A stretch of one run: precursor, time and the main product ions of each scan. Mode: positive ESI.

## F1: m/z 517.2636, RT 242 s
big peaks [>25%] | 132.1037, 171.1120, 215.1387, 233.1498, 235.1212, 398.1798
mid-size peaks [5-25%] | 245.1872, 284.1976, 367.2307, 385.2416

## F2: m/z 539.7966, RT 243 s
big peaks [>25%] | 189.1261, 212.1027, 263.1409, 297.1540, 325.1479, 325.1837, 438.2332, 453.2437, 524.2791
mid-size peaks [5-25%] | 118.0908

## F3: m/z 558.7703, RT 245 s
big peaks [>25%] | 509.2351, 558.7698
mid-size peaks [5-25%] | 120.0838, 185.1267, 229.1555, 263.1410, 314.1691, 325.1507, 486.2473, 509.7373

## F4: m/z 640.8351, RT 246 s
big peaks [>25%] | 263.1392, 585.2946
mid-size peaks [5-25%] | 215.1321, 229.1546, 329.2277, 415.2422, 458.2383, 473.2342, 573.3037, 586.3261

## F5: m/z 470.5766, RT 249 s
big peaks [>25%] | 132.1035, 136.0775, 225.0983, 235.1199, 318.1381, 424.7030
mid-size peaks [5-25%] | 110.0742, 155.0823, 208.0750, 240.1721

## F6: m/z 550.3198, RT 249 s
big peaks [>25%] | 229.1568
mid-size peaks [5-25%] | 86.1011, 136.0797, 185.1693, 187.1474, 217.1166, 223.1042, 230.1573, 329.1778, 401.2175

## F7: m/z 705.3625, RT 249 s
big peaks [>25%] | 223.1070, 415.2509, 430.1640, 562.3096, 640.8119, 705.3625
mid-size peaks [5-25%] | 225.0981, 436.1873, 593.2884, 702.4119

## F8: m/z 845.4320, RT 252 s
big peaks [>25%] | 415.2539, 843.8769, 845.4301
mid-size peaks [5-25%] | 562.3232, 705.2822, 778.3952, 786.8882, 843.1129, 843.3948, 843.6214

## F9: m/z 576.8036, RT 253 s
big peaks [>25%] | 219.1476, 300.1483, 564.3140, 576.8005
mid-size peaks [5-25%] | 86.0976, 120.0858, 146.1175, 220.1516, 247.1487, 565.3144

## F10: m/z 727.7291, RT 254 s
big peaks [>25%] | 187.1451, 215.1387, 727.7266
mid-size peaks [5-25%] | 86.0995, 189.1299, 330.1664, 377.1429, 378.1505, 462.2316
small peaks [<5%] | 574.2652

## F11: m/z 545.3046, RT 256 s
big peaks [>25%] | 166.0854, 171.1154, 185.1660, 213.1594, 270.1780, 301.1282, 355.2693, 383.2649
mid-size peaks [5-25%] | 200.1386, 336.1870

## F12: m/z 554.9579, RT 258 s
big peaks [>25%] | 120.0837, 230.0775, 259.1076, 276.1339
mid-size peaks [5-25%] | 184.0715, 201.1260, 277.1348, 279.1678, 389.2107, 517.3039

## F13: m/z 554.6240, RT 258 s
big peaks [>25%] | 120.0837, 165.1052, 230.0769, 259.1082, 276.1334, 277.1342, 279.1708, 343.1556, 389.2167
mid-size peaks [5-25%] | 281.1136

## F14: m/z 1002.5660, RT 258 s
big peaks [>25%] | 373.1917, 782.4153, 800.4235, 913.5126, 914.5221, 1002.5585
mid-size peaks [5-25%] | 543.2927, 544.2957, 630.3734, 687.3329

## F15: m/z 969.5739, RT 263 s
big peaks [>25%] | 547.2872, 548.2885, 743.4124, 969.5718
mid-size peaks [5-25%] | 197.1268, 279.2072, 312.1872, 317.1792, 507.7480, 643.2504

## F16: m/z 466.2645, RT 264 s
big peaks [>25%] | 132.1038, 159.0927, 159.1146, 187.1085, 272.1732, 273.1780, 300.1722, 373.1879
mid-size peaks [5-25%] | 86.1025, 201.1197

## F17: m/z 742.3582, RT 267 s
big peaks [>25%] | 120.0849, 229.1542, 460.8728, 669.8469, 680.4543, 686.3258, 722.7388, 723.3463, 739.0590, 739.8424

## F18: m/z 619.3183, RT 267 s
big peaks [>25%] | 120.0854, 302.1500, 303.1583, 449.2204, 540.0064
mid-size peaks [5-25%] | 130.0697, 159.0976, 198.9646, 217.1282, 528.0870

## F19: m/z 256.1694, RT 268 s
big peaks [>25%] | 152.0642, 165.0717, 166.0770, 167.0859
mid-size peaks [5-25%] | 128.0621, 141.0676, 153.0654, 168.0905
small peaks [<5%] | 123.0813, 189.0415

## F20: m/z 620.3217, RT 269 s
big peaks [>25%] | 207.1099, 235.1068, 564.3111
mid-size peaks [5-25%] | 208.1160, 219.1478, 236.1098, 302.1512, 303.1498, 563.2433, 620.3237

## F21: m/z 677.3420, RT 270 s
big peaks [>25%] | 120.0834, 174.0889, 202.0826, 331.1409, 349.1505, 448.2156, 564.3132, 565.3167, 677.3395
mid-size peaks [5-25%] | 417.2430

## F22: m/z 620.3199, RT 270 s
big peaks [>25%] | 207.1144, 235.1086, 564.3071
mid-size peaks [5-25%] | 120.0821, 129.1044, 236.1144, 302.1487, 334.1786, 608.2877, 620.3188

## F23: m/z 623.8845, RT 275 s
big peaks [>25%] | 187.1469, 622.0321
mid-size peaks [5-25%] | 95.0889, 159.0908, 243.0871, 247.1112, 377.1253, 548.4291, 620.3343, 621.3513

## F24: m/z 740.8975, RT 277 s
big peaks [>25%] | 104.0573, 246.0919, 288.2029, 315.1096, 333.1219, 417.2404, 452.2045, 480.1871, 564.3067, 734.3633

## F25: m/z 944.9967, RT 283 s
big peaks [>25%] | 594.9881, 615.7817, 701.8831, 760.9423, 787.3866, 835.2964, 848.9968, 907.7963, 943.4328, 944.9876

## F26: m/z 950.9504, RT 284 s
big peaks [>25%] | 363.1514, 950.9445
mid-size peaks [5-25%] | 407.1840, 434.1963, 579.2519, 739.7469, 862.4178, 863.4094, 921.4240, 948.4732

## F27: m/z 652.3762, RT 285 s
big peaks [>25%] | 229.1541, 442.2581
mid-size peaks [5-25%] | 129.1077, 133.0867, 159.0938, 177.1155, 341.2613, 359.1720, 372.1445, 458.2400

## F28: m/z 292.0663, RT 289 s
big peaks [>25%] | 158.9779, 160.9746
mid-size peaks [5-25%] | 128.0646, 129.0710, 159.9803, 162.0240
small peaks [<5%] | 89.0411, 123.0034, 124.0063, 137.0209

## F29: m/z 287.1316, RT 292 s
big peaks [>25%] | 165.0715, 166.0780, 167.0818, 201.0463
mid-size peaks [5-25%] | 95.0626, 130.9591, 141.0707, 163.0599, 169.0656, 203.0498

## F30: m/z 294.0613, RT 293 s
big peaks [>25%] | 158.9778, 160.9751
mid-size peaks [5-25%] | 89.0448, 124.0065, 128.0640, 129.0723, 159.9814, 162.9720
small peaks [<5%] | 161.9776, 162.0274

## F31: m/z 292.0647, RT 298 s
big peaks [>25%] | 158.9779, 160.9742
mid-size peaks [5-25%] | 123.0036, 128.0639, 129.0704, 159.9806
small peaks [<5%] | 130.0736, 145.0670, 161.9761, 205.1004

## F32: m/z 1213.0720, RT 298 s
big peaks [>25%] | 275.0348, 277.0355, 922.0027
mid-size peaks [5-25%] | 107.9700, 129.0727, 279.0412, 292.0604, 294.0628, 742.7327, 1046.5215

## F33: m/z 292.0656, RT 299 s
big peaks [>25%] | 158.9777, 160.9748
mid-size peaks [5-25%] | 123.0016, 128.0642, 129.0715, 159.9809
small peaks [<5%] | 124.0090, 205.1028, 240.0701

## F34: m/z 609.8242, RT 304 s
big peaks [>25%] | 275.0387, 276.0422, 277.0351
mid-size peaks [5-25%] | 159.0847, 253.1600, 278.0471, 279.0390, 514.2465, 552.5199, 574.9670

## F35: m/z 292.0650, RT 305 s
big peaks [>25%] | 158.9776, 160.9745
mid-size peaks [5-25%] | 123.0017, 128.0642, 129.0717, 159.9812
small peaks [<5%] | 161.9782, 205.1017

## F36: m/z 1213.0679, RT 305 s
big peaks [>25%] | 275.0399, 277.0329, 922.0068
mid-size peaks [5-25%] | 158.9799, 276.0420, 278.0341, 279.0327, 292.0646, 295.0704, 923.0158

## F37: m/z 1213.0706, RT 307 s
big peaks [>25%] | 275.0395, 277.0356
mid-size peaks [5-25%] | 276.0387, 278.0337, 292.0645, 294.0634, 922.0206, 923.0109
small peaks [<5%] | 280.2095, 566.2091

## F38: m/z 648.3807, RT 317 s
big peaks [>25%] | 217.1365, 229.1548
mid-size peaks [5-25%] | 230.1573, 245.1296, 287.1693, 342.2460, 357.1718, 467.2623, 585.3177, 598.3466

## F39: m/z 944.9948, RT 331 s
big peaks [>25%] | 137.0776, 237.0920, 384.2090, 443.2869, 722.8351, 805.4188, 880.8859, 945.0065
mid-size peaks [5-25%] | 436.7480, 811.5253

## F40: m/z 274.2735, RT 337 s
big peaks [>25%] | 102.0928, 256.2624, 274.2724
mid-size peaks [5-25%] | 93.0478, 106.0912, 123.0892, 158.9781, 183.9309, 184.9653, 257.2723

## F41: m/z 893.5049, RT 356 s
big peaks [>25%] | 229.1562
mid-size peaks [5-25%] | 230.1578, 633.5817, 635.8713, 640.3706, 736.4247, 792.4119, 849.4691, 868.5097, 869.5291

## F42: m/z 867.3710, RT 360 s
big peaks [>25%] | 453.1649, 454.1679
mid-size peaks [5-25%] | 116.0374, 282.2714, 437.1883, 453.1089, 603.5301, 605.5480, 606.5690, 834.4561

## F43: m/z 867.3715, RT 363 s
big peaks [>25%] | 453.1605, 454.1656, 605.5428
mid-size peaks [5-25%] | 437.2077, 561.1943, 603.5290, 604.5387, 606.5651, 638.0297, 758.4005

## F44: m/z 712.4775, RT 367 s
big peaks [>25%] | 280.2616
mid-size peaks [5-25%] | 281.2647, 298.2740, 437.1912
small peaks [<5%] | 199.1857, 250.2540, 262.2485, 282.2649, 438.1943, 643.1183

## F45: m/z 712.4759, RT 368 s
big peaks [>25%] | 280.2633
mid-size peaks [5-25%] | 250.2557, 262.2560, 281.2647, 298.2767, 437.1962
small peaks [<5%] | 129.1050, 299.2767, 438.2016, 550.9301

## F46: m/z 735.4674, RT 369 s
big peaks [>25%] | 184.0729, 437.1911
mid-size peaks [5-25%] | 120.0839, 140.0670, 185.1666, 438.1918, 507.2142, 590.7849, 647.7053
small peaks [<5%] | 340.2867

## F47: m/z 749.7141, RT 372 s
big peaks [>25%] | 184.0746, 277.1533, 361.2708, 605.5515, 606.5497, 746.6036, 747.5754
mid-size peaks [5-25%] | 392.2901, 393.2953, 747.6125

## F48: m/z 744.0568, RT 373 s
big peaks [>25%] | 184.0747, 603.5336, 605.5461, 606.5582
mid-size peaks [5-25%] | 111.1175, 136.0789, 419.2242, 647.3372, 669.3546, 730.7311

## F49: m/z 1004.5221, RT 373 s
big peaks [>25%] | 136.0773, 283.1266, 414.1675, 415.1710, 513.2363, 1004.5154
mid-size peaks [5-25%] | 295.1104, 343.2010, 866.7996, 965.1719

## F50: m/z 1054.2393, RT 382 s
big peaks [>25%] | 358.1713
mid-size peaks [5-25%] | 184.0762, 359.1731, 360.1710, 385.2715, 471.2591, 850.5402, 980.9024, 1017.4993, 1054.2443

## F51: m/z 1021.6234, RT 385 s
big peaks [>25%] | 184.0735, 520.3357
mid-size peaks [5-25%] | 521.3436, 522.3508, 524.2733, 542.3182, 543.3276, 544.3315
small peaks [<5%] | 140.0697, 484.2528

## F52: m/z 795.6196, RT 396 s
big peaks [>25%] | 184.0742, 496.3387
mid-size peaks [5-25%] | 185.0760, 497.3426, 606.5510, 607.5535
small peaks [<5%] | 282.2754, 518.3214, 605.5497, 608.5558

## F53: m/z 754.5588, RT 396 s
big peaks [>25%] | 147.1121, 184.0734, 282.2779, 313.2762, 361.2680, 362.2692, 382.2680, 467.3577, 495.3482, 613.5474

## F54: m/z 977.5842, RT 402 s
big peaks [>25%] | 313.2721, 454.2902, 496.3371
mid-size peaks [5-25%] | 339.2887, 436.2784, 455.2949, 476.2752, 497.3409, 518.3214, 524.2991

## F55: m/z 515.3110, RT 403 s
big peaks [>25%] | 104.1101, 459.2455
mid-size peaks [5-25%] | 313.2746, 460.2509, 478.3250, 515.3128
small peaks [<5%] | 339.2852, 478.2567, 485.7682, 486.2761

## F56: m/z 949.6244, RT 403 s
big peaks [>25%] | 496.3367, 497.3410
mid-size peaks [5-25%] | 518.3218, 519.3306
small peaks [<5%] | 104.1096, 184.0742, 478.3173, 498.3479, 534.3071, 751.3976

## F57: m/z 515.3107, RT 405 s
big peaks [>25%] | 104.1103, 459.2464
mid-size peaks [5-25%] | 146.9837, 153.0585, 184.0944, 240.0951, 460.2529, 478.3344, 508.3593, 515.3163

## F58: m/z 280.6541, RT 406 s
big peaks [>25%] | 125.0005, 136.9331, 154.9437, 181.0266, 184.0738, 190.9631, 216.9796, 240.1001
mid-size peaks [5-25%] | 228.9807, 241.1066

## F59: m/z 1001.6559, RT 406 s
big peaks [>25%] | 184.0732, 522.3541, 523.3560
mid-size peaks [5-25%] | 339.2905, 544.3439
small peaks [<5%] | 104.1092, 184.1120, 518.3218, 524.3592, 525.3674

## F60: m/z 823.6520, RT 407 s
big peaks [>25%] | 184.0740, 522.3542
mid-size peaks [5-25%] | 185.0756, 523.3569
small peaks [<5%] | 485.2655, 504.3427, 524.3727, 544.3395

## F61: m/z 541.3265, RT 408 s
big peaks [>25%] | 146.9841, 339.2908, 485.2633
mid-size peaks [5-25%] | 104.1102, 184.0739, 240.0982, 340.2901, 361.2669, 486.2628, 541.3309

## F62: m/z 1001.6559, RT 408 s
big peaks [>25%] | 184.0741, 522.3534, 523.3543
mid-size peaks [5-25%] | 339.2920, 485.2520, 524.3570, 544.3381
small peaks [<5%] | 303.3134, 480.3015, 518.3131

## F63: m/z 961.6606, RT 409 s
big peaks [>25%] | 184.0758, 522.3529, 523.3553
mid-size peaks [5-25%] | 339.2846, 440.3170, 462.3051, 480.3083, 481.3060, 524.3634, 544.3334

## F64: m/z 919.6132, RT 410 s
big peaks [>25%] | 339.2894, 397.2693, 440.3094, 462.3018, 480.3048, 481.3056, 482.3635
mid-size peaks [5-25%] | 340.2910, 422.3010, 441.3134

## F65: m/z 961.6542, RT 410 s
big peaks [>25%] | 339.2876, 480.3064, 481.3102, 482.3577
mid-size peaks [5-25%] | 184.0793, 419.2517, 440.3159, 462.2942, 483.3615, 522.3491

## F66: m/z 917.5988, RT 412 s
big peaks [>25%] | 339.2863, 438.2948, 480.3068, 482.3589
mid-size peaks [5-25%] | 340.2888, 439.2960, 462.2979, 481.3108, 482.3116, 483.3611

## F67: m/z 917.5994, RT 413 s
big peaks [>25%] | 339.2883, 438.2943, 480.3409, 482.3568, 483.3625
mid-size peaks [5-25%] | 439.3001, 462.3005, 481.3093, 481.3494, 482.2645

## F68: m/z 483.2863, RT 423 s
big peaks [>25%] | 339.2885, 443.2537
mid-size peaks [5-25%] | 86.1037, 104.1099, 195.0019, 259.0076, 310.3098, 459.2155, 477.2276, 480.3341

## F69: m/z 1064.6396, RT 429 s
big peaks [>25%] | 464.3101
mid-size peaks [5-25%] | 184.0741, 292.3124, 310.3072, 465.3142, 593.8386, 605.5525, 742.5723, 743.5803
small peaks [<5%] | 648.3015

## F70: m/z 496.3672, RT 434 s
big peaks [>25%] | 184.0756, 353.3031, 354.3071
mid-size peaks [5-25%] | 98.9924, 104.1097, 322.3109, 323.3152, 355.3119, 393.2936, 452.3643

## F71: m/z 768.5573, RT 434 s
big peaks [>25%] | 184.0748, 627.5301, 628.5376
mid-size peaks [5-25%] | 123.0436, 341.3058, 361.2779, 629.5439, 630.5535, 710.5162, 768.5669

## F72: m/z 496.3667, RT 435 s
big peaks [>25%] | 104.1112, 184.0730, 240.0983, 353.3029, 354.3105, 452.3670
mid-size peaks [5-25%] | 185.0773, 355.3155, 393.2961, 494.3562

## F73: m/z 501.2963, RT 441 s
big peaks [>25%] | 461.2636
mid-size peaks [5-25%] | 341.3030, 443.2523, 462.2649
small peaks [<5%] | 120.9669, 195.0029, 361.2669, 444.2492, 477.2372, 495.2339

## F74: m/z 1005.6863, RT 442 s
big peaks [>25%] | 524.3683, 525.3707
mid-size peaks [5-25%] | 482.3191, 526.3753
small peaks [<5%] | 104.1091, 184.0727, 341.3016, 483.3257

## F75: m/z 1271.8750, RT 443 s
big peaks [>25%] | 482.3181, 524.3703, 525.3741, 546.3470
mid-size peaks [5-25%] | 464.3071, 483.3242, 605.5389, 746.6069, 791.5699, 1269.9640

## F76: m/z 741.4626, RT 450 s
big peaks [>25%] | 120.0812, 184.0742, 603.5373, 604.5356
mid-size peaks [5-25%] | 279.1656, 280.1675, 320.1037, 599.5005, 601.5239, 605.5485

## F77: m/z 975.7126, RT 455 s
big peaks [>25%] | 510.3895
mid-size peaks [5-25%] | 104.1088, 466.3282, 508.3714, 510.2876, 511.3951
small peaks [<5%] | 509.3937, 512.3042, 512.3951, 630.6206

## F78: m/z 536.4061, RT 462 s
big peaks [>25%] | 104.1100, 125.0022, 184.0742, 536.4048
mid-size peaks [5-25%] | 86.0992, 185.0777
small peaks [<5%] | 105.1129, 393.3384, 518.3948

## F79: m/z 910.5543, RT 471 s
big peaks [>25%] | 184.0733, 283.0186, 910.5522
mid-size peaks [5-25%] | 284.0295, 341.3073, 629.5479, 631.5590, 649.5134, 650.5180, 653.5515

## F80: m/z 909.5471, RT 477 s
big peaks [>25%] | 184.0734, 283.0187, 629.5483, 909.5432
mid-size peaks [5-25%] | 301.0219, 627.5349, 628.5428, 649.5180, 651.5350, 653.5416

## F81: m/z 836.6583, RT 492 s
big peaks [>25%] | 184.0733, 361.2689, 577.5240, 578.5339, 651.5306
mid-size peaks [5-25%] | 123.1198, 474.3688, 575.4976, 653.5585, 747.4887

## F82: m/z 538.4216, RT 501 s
big peaks [>25%] | 104.1108, 125.0013, 184.0745, 538.4169
mid-size peaks [5-25%] | 86.1022, 105.1120, 185.0780, 477.2700, 497.2757
small peaks [<5%] | 109.1048

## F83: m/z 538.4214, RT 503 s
big peaks [>25%] | 104.1101, 184.0733, 538.4178
mid-size peaks [5-25%] | 125.0021
small peaks [<5%] | 86.1028, 105.1124, 181.0270, 185.0755, 211.1324, 240.0940

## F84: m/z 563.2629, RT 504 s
big peaks [>25%] | 563.2615
mid-size peaks [5-25%] | 97.0689, 173.0859, 184.0721, 339.2206, 424.3200, 477.2116, 490.2414, 501.3281, 504.2422

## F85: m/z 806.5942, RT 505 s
big peaks [>25%] | 146.9830, 184.0738
mid-size peaks [5-25%] | 185.0766, 361.2766, 603.5305, 605.5578, 623.5098, 625.5099, 627.5297, 806.5825

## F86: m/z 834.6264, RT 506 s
big peaks [>25%] | 184.0741
mid-size peaks [5-25%] | 146.9843, 185.0808, 361.2745, 649.5133, 651.5339, 776.5893, 777.5965, 830.7035, 832.7186

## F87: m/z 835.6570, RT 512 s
big peaks [>25%] | 184.0737, 361.2723
mid-size peaks [5-25%] | 185.0778, 577.5166, 651.5280, 652.5870, 695.6342, 775.5203, 776.5981, 835.6647

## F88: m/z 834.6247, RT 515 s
big peaks [>25%] | 184.0737
mid-size peaks [5-25%] | 146.9863, 185.0785, 361.2747, 575.5036, 577.5117, 651.5389, 695.6326, 831.6916, 832.7166

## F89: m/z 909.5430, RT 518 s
big peaks [>25%] | 184.0747, 283.0180, 629.5426, 909.5439
mid-size peaks [5-25%] | 628.5333, 631.5735, 649.5125, 650.5176, 653.5490, 907.7317

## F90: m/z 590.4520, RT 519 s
big peaks [>25%] | 104.1092, 184.0737, 590.4514
mid-size peaks [5-25%] | 86.1001, 105.1147, 125.0014, 181.0268, 185.0774, 240.1063, 588.4457

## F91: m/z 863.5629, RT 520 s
big peaks [>25%] | 184.0759, 601.5110, 603.5311, 604.5376
mid-size peaks [5-25%] | 135.1203, 283.0291, 339.2993, 605.5422, 606.5535, 746.6134

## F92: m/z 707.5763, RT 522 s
big peaks [>25%] | 184.0737, 563.5387
mid-size peaks [5-25%] | 185.0818, 340.2930, 341.3016, 564.5443
small peaks [<5%] | 155.0155, 308.3083, 339.2861, 521.4061

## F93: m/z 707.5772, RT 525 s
big peaks [>25%] | 184.0744
mid-size peaks [5-25%] | 185.0784, 279.2666, 339.2913, 340.2910, 341.2943, 563.5356, 564.5363, 565.5541
small peaks [<5%] | 97.1036

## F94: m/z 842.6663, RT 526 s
big peaks [>25%] | 184.0737
mid-size peaks [5-25%] | 146.9817, 185.0819, 653.5333, 655.5616, 656.5746, 657.5657, 785.5396, 840.6520
small peaks [<5%] | 659.5803

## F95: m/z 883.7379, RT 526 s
big peaks [>25%] | 184.0736, 627.5330
mid-size peaks [5-25%] | 185.0797, 283.0216, 341.2994, 604.5314, 880.7031, 881.7153, 883.7474
small peaks [<5%] | 628.5366

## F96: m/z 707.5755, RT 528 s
big peaks [>25%] | 184.0746
mid-size peaks [5-25%] | 185.0791, 280.2690, 313.2729, 339.2872, 340.2931, 563.5386, 564.5415
small peaks [<5%] | 125.0039, 135.1196

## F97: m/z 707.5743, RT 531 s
big peaks [>25%] | 184.0755
mid-size peaks [5-25%] | 185.0752, 340.2970, 341.2941, 563.5373, 564.5410, 565.5429
small peaks [<5%] | 308.2953, 339.2907, 364.2635

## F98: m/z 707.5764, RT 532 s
big peaks [>25%] | 184.0744
mid-size peaks [5-25%] | 185.0773, 339.2916, 340.2909, 341.2929, 563.5352, 564.5432, 565.5444
small peaks [<5%] | 141.1624, 267.2899

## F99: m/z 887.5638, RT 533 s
big peaks [>25%] | 184.0743, 341.3049, 627.5335, 628.5316, 629.5480
mid-size peaks [5-25%] | 143.0891, 283.0172, 395.3161, 625.5132, 630.5508

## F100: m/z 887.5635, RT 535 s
big peaks [>25%] | 184.0734, 341.3022, 627.5347, 628.5385, 629.5464
mid-size peaks [5-25%] | 283.0205, 342.3068, 625.5102, 630.5535, 884.7442

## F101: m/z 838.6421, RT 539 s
big peaks [>25%] | 184.0743
mid-size peaks [5-25%] | 185.0774, 577.5173, 653.5477, 655.5510, 695.6372, 696.6396, 776.5960, 834.6078, 836.6545

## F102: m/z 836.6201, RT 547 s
big peaks [>25%] | 184.0751
mid-size peaks [5-25%] | 185.0770, 361.2773, 362.2729, 651.5349, 653.5446, 655.5607, 776.6022, 834.6136, 836.6117

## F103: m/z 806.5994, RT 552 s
big peaks [>25%] | 184.0744
mid-size peaks [5-25%] | 146.9841, 185.0778, 361.2724, 625.5170, 626.5206, 749.5132
small peaks [<5%] | 264.2714, 603.5370, 623.4957

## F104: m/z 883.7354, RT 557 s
big peaks [>25%] | 184.0742
mid-size peaks [5-25%] | 185.0775, 627.5330, 879.6956, 880.7203
small peaks [<5%] | 184.1225, 186.0804, 604.5541, 881.7228, 883.7253

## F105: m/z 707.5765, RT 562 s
big peaks [>25%] | 184.0743, 563.5355
mid-size peaks [5-25%] | 185.0751, 339.2904, 340.2949, 564.5474, 565.5405
small peaks [<5%] | 341.2961, 365.2625, 566.5533

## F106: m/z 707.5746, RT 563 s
big peaks [>25%] | 184.0738, 563.5358, 564.5387
mid-size peaks [5-25%] | 185.0796, 339.2831, 340.2906, 341.3002
small peaks [<5%] | 281.2806, 307.2976, 566.5521

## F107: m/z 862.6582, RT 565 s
big peaks [>25%] | 184.0739, 603.5317
mid-size peaks [5-25%] | 117.0697, 185.0771, 387.2918, 389.2986, 601.5156, 604.5407, 605.5652, 858.7232

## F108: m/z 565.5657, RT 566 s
big peaks [>25%] | 104.1101, 184.0739, 282.2820, 310.3109, 311.3102
mid-size peaks [5-25%] | 281.2942, 283.2796, 309.3203, 312.3085, 327.3342

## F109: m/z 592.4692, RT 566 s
big peaks [>25%] | 104.1107, 184.0745, 590.4514, 592.4632
mid-size peaks [5-25%] | 105.1133, 125.0041, 137.1383, 181.0289, 185.0760, 589.5490

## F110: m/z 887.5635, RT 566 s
big peaks [>25%] | 184.0743, 627.5367, 628.5380, 629.5437
mid-size peaks [5-25%] | 185.0783, 283.0139, 341.3088, 630.5449, 769.6054, 885.5455

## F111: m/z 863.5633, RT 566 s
big peaks [>25%] | 184.0741
mid-size peaks [5-25%] | 148.0629, 185.0761, 389.3016, 390.3218, 601.5525, 602.5106, 603.5337, 605.5449, 675.5475

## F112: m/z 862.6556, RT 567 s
big peaks [>25%] | 184.0725, 603.5372
mid-size peaks [5-25%] | 185.0753, 186.0777, 385.2691, 389.3055, 604.5284, 605.5443, 858.7182, 859.7144

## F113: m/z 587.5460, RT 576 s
big peaks [>25%] | 587.5430
mid-size peaks [5-25%] | 111.0085, 127.1473, 154.0937, 184.0743, 227.1354, 240.1081, 263.1197, 299.1345, 529.3630

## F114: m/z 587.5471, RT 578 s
big peaks [>25%] | 587.5452
mid-size peaks [5-25%] | 125.0023, 139.1147, 184.0782, 189.9960, 359.1063, 440.3958, 485.2916, 529.3596
small peaks [<5%] | 104.1093

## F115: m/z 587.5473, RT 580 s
big peaks [>25%] | 587.5458
mid-size peaks [5-25%] | 91.0582, 99.0467, 104.1071, 184.0717, 205.2092, 339.1708, 399.2097, 449.2505, 492.3746

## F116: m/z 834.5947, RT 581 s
big peaks [>25%] | 184.0741, 264.2693, 492.4764
mid-size peaks [5-25%] | 236.2366, 237.2423, 265.2737, 474.4676, 475.4630, 493.4816, 816.5748

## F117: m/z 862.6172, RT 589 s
big peaks [>25%] | 184.0740, 262.2516, 518.4927, 519.4966
mid-size peaks [5-25%] | 250.2525, 263.2564, 280.2639, 500.4789, 842.5986, 843.6041

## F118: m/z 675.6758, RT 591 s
big peaks [>25%] | 184.0741, 321.3153, 338.3408, 339.3425
mid-size peaks [5-25%] | 142.1250, 177.1624, 233.2291, 303.3090, 311.2642, 673.5018

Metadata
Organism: Homo sapiens
Mass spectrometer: maXis
Material: sputum
Clinical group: cystic fibrosis
Extract: ethyl acetate and methanol
Method: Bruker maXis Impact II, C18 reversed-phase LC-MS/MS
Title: Longitudinal CF Sputum Samples
